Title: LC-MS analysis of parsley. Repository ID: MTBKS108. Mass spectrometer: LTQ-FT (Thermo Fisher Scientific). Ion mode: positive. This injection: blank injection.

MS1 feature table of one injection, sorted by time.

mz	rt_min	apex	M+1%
626.4630	100.35	4.1e3	-
422.2388	100.39	9.0e3	-
641.5724	100.39	8.9e3	-
588.4108	100.39	6.5e3	-
504.3172	100.39	6.2e3	-
516.3899	100.39	6.1e3	-
658.3655	100.39	5.4e3	-
606.3858	100.39	4.9e3	-
418.2805	100.39	4.4e3	-
424.3637	100.42	9.5e3	-
762.5291	100.42	8.1e3	-
420.2233	100.42	8.0e3	-
740.5226	100.42	6.9e3	-
558.4003	100.42	6.3e3	-
517.3438	100.42	5.8e3	-
267.2361	100.42	5.4e3	-
532.3488	100.42	5.4e3	-
618.3338	100.42	5.1e3	-
574.3598	100.42	4.9e3	-
746.5065	100.42	4.9e3	-
662.4843	100.42	4.8e3	-
350.2175	100.42	4.8e3	-
476.3222	100.42	4.7e3	-
409.2753	100.46	9.2e3	-
520.7157	100.46	8.6e3	-
334.8631	100.46	7.3e3	-
516.4265	100.46	6.7e3	-
562.3225	100.46	6.7e3	-
612.3232	100.46	6.3e3	-
474.2692	100.46	6.2e3	-
594.3125	100.46	5.8e3	-
356.4670	100.46	5.6e3	-
572.4169	100.46	5.4e3	-
682.4016	100.46	5.2e3	-
510.3279	100.46	4.6e3	-
702.5164	100.46	4.4e3	-
452.2495	100.49	9.4e3	-
502.2898	100.49	9.2e3	-
642.3703	100.49	8.8e3	-
542.4059	100.49	7.5e3	-
364.1969	100.49	7.4e3	-
516.3536	100.49	7.3e3	-
381.0497	100.49	7.1e3	-
664.3917	100.49	6.6e3	-
590.3545	100.49	5.8e3	-
700.5376	100.49	5.5e3	-
440.2490	100.49	5.3e3	-
378.2491	100.49	4.8e3	-
658.4534	100.49	4.8e3	-
738.6605	100.49	4.5e3	-
548.3074	100.53	8.2e3	-
620.3650	100.53	8.1e3	-
1129.4103	100.53	7.9e3	-
598.3435	100.53	7.9e3	-
702.5374	100.53	7.7e3	-
460.2545	100.53	7.7e3	-
520.2759	100.53	7.3e3	-
520.3120	100.53	7.1e3	-
448.2906	100.53	6.9e3	-
530.3173	100.53	6.2e3	-
406.2076	100.53	6.2e3	-
614.3382	100.53	5.8e3	-
481.7789	100.53	5.4e3	-
650.3745	100.53	5.1e3	-
460.3271	100.53	4.6e3	-
650.4122	100.53	4.2e3	-
644.4740	100.56	9.6e3	-
476.2856	100.56	9.1e3	-
629.1948	100.56	9.1e3	-
406.2437	100.56	8.3e3	-
584.4529	100.56	8.2e3	-
518.0908	100.56	7.7e3	-
576.3383	100.56	7.1e3	-
578.3539	100.56	5.6e3	-
718.5118	100.56	5.0e3	-
718.4238	100.56	4.9e3	-
488.3218	100.56	4.6e3	-
458.3483	100.56	4.6e3	-
500.3588	100.56	4.5e3	-
644.4983	100.56	4.4e3	-
496.3119	100.56	4.4e3	-
866.4580	100.56	4.4e3	-
600.4110	100.56	4.1e3	-
920.8562	100.60	9.1e3	-
548.3437	100.60	8.2e3	-
380.2279	100.60	7.9e3	-
532.3122	100.60	7.7e3	-
432.2596	100.60	6.9e3	-
474.3064	100.60	6.7e3	-
1055.3003	100.60	5.8e3	-
338.3416	100.60	5.0e3	-
628.4434	100.60	5.0e3	-
588.3741	100.60	4.6e3	-
504.3901	100.60	4.5e3	-
632.4739	100.60	4.4e3	-
544.4213	100.63	9.2e3	-
380.3372	100.63	8.7e3	-
394.2438	100.63	8.4e3	-
648.3960	100.63	5.8e3	-
356.4630	100.63	5.1e3	-
